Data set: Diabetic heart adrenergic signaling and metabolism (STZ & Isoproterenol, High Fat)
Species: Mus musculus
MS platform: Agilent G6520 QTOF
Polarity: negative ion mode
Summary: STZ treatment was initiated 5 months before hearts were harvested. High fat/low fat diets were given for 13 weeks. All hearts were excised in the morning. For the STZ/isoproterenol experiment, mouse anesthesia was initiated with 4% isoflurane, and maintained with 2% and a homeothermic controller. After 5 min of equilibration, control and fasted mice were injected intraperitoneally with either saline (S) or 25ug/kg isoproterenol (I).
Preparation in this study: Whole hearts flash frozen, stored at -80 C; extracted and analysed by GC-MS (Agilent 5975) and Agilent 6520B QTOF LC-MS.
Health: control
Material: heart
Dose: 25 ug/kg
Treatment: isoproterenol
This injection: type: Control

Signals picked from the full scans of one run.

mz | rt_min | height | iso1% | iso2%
243.090 | 10.94 | 1.2e3 | - | -
334.005 | 10.94 | 1.1e3 | - | -
315.110 | 10.94 | 8.8e2 | - | -
373.113 | 10.94 | 8.1e2 | - | -
244.087 | 10.96 | 3.1e3 | 21 | -
444.182 | 10.96 | 2.1e3 | - | -
451.160 | 10.96 | 1.5e3 | - | -
304.050 | 10.96 | 1.4e3 | - | -
400.037 | 10.96 | 1.4e3 | - | -
548.152 | 10.96 | 1.3e3 | - | -
226.076 | 10.97 | 3.9e3 | - | -
300.088 | 10.97 | 1.9e3 | 25 | -
298.028 | 10.97 | 1.6e3 | - | -
103.032 | 10.97 | 1.4e3 | - | -
784.459 | 10.97 | 1.2e3 | - | -
558.339 | 10.97 | 1.2e3 | - | -
373.107 | 10.97 | 1.1e3 | - | -
239.101 | 10.99 | 3.8e3 | - | -
321.065 | 10.99 | 3.7e3 | - | -
300.092 | 10.99 | 1.7e3 | - | -
765.500 | 10.99 | 1.0e3 | - | -
297.061 | 10.99 | 8.4e2 | - | -
421.210 | 11.01 | 1.2e3 | - | -
405.137 | 11.02 | 1.2e3 | - | -
603.934 | 11.04 | 9.3e2 | - | -
774.496 | 11.04 | 8.2e2 | - | -
217.104 | 11.06 | 1.1e3 | - | -
248.957 | 11.06 | 9.1e2 | - | -
747.477 | 11.07 | 1.2e3 | - | -
116.026 | 11.07 | 1.1e3 | - | -
189.997 | 11.11 | 1.0e3 | - | -
185.983 | 11.12 | 2.4e3 | - | -
247.031 | 11.12 | 8.1e2 | - | -
207.964 | 11.14 | 1.3e3 | - | -
255.967 | 11.14 | 8.3e2 | - | -
111.011 | 11.17 | 1.4e3 | - | -
844.495 | 11.17 | 1.0e3 | 59 | -
470.087 | 11.21 | 8.3e2 | - | -
152.987 | 11.21 | 7.9e2 | - | -
198.949 | 11.22 | 9.0e2 | - | -
628.518 | 11.22 | 8.0e2 | - | -
761.498 | 11.24 | 8.4e2 | - | -
134.886 | 11.26 | 2.3e3 | - | -
451.071 | 11.26 | 1.9e3 | 23 | -
256.222 | 11.26 | 1.1e3 | - | -
726.517 | 11.26 | 9.7e2 | - | -
848.457 | 11.26 | 7.9e2 | - | -
820.440 | 11.27 | 2.1e3 | - | -
470.082 | 11.27 | 1.0e3 | - | -
247.032 | 11.29 | 1.0e3 | - | -
468.085 | 11.31 | 1.1e3 | - | -
258.835 | 11.31 | 8.3e2 | - | -
154.936 | 11.32 | 1.5e3 | - | -
307.097 | 11.32 | 1.5e3 | - | -
421.206 | 11.32 | 1.4e3 | - | -
138.932 | 11.32 | 1.2e3 | - | -
699.448 | 11.32 | 1.1e3 | 54 | -
847.473 | 11.32 | 1.1e3 | - | -
765.487 | 11.32 | 9.1e2 | - | -
469.080 | 11.34 | 4.2e3 | - | -
282.237 | 11.34 | 1.2e3 | - | -
832.542 | 11.37 | 1.1e3 | - | -
791.498 | 11.37 | 8.9e2 | - | -
248.882 | 11.37 | 8.3e2 | - | -
521.087 | 11.37 | 8.1e2 | - | -
231.049 | 11.42 | 2.4e3 | - | -
635.182 | 11.42 | 1.3e3 | - | -
765.495 | 11.42 | 1.1e3 | 36 | -
819.548 | 11.44 | 1.2e3 | - | -
195.799 | 11.44 | 1.1e3 | - | -
253.033 | 11.44 | 8.6e2 | - | -
103.033 | 11.45 | 3.4e3 | - | -
195.074 | 11.45 | 1.9e3 | - | -
768.516 | 11.45 | 8.7e2 | - | -
146.036 | 11.47 | 1.9e3 | - | -
178.048 | 11.47 | 8.9e2 | - | -
821.440 | 11.49 | 1.1e3 | - | -
345.072 | 11.50 | 9.0e2 | - | -
820.527 | 11.54 | 9.1e2 | - | -
325.014 | 11.54 | 8.1e2 | - | -
147.056 | 11.55 | 3.8e3 | - | -
203.056 | 11.55 | 1.1e3 | - | -
442.115 | 11.55 | 9.9e2 | - | -
519.087 | 11.57 | 1.3e3 | - | -
229.998 | 11.57 | 9.4e2 | - | -
197.796 | 11.59 | 1.3e3 | - | -
211.050 | 11.59 | 8.4e2 | - | -
252.052 | 11.60 | 1.1e3 | - | -
187.061 | 11.62 | 3.0e3 | - | -
189.076 | 11.64 | 1.9e3 | - | -
280.222 | 11.64 | 1.5e3 | - | -
136.882 | 11.64 | 1.1e3 | - | -
136.925 | 11.64 | 9.1e2 | - | -
847.484 | 11.64 | 8.7e2 | - | -
247.027 | 11.65 | 1.6e3 | - | -
230.134 | 11.65 | 1.2e3 | - | -
204.075 | 11.67 | 1.2e3 | - | -
256.222 | 11.69 | 1.3e3 | - | -
176.033 | 11.69 | 9.5e2 | - | -
214.858 | 11.70 | 7.9e2 | - | -
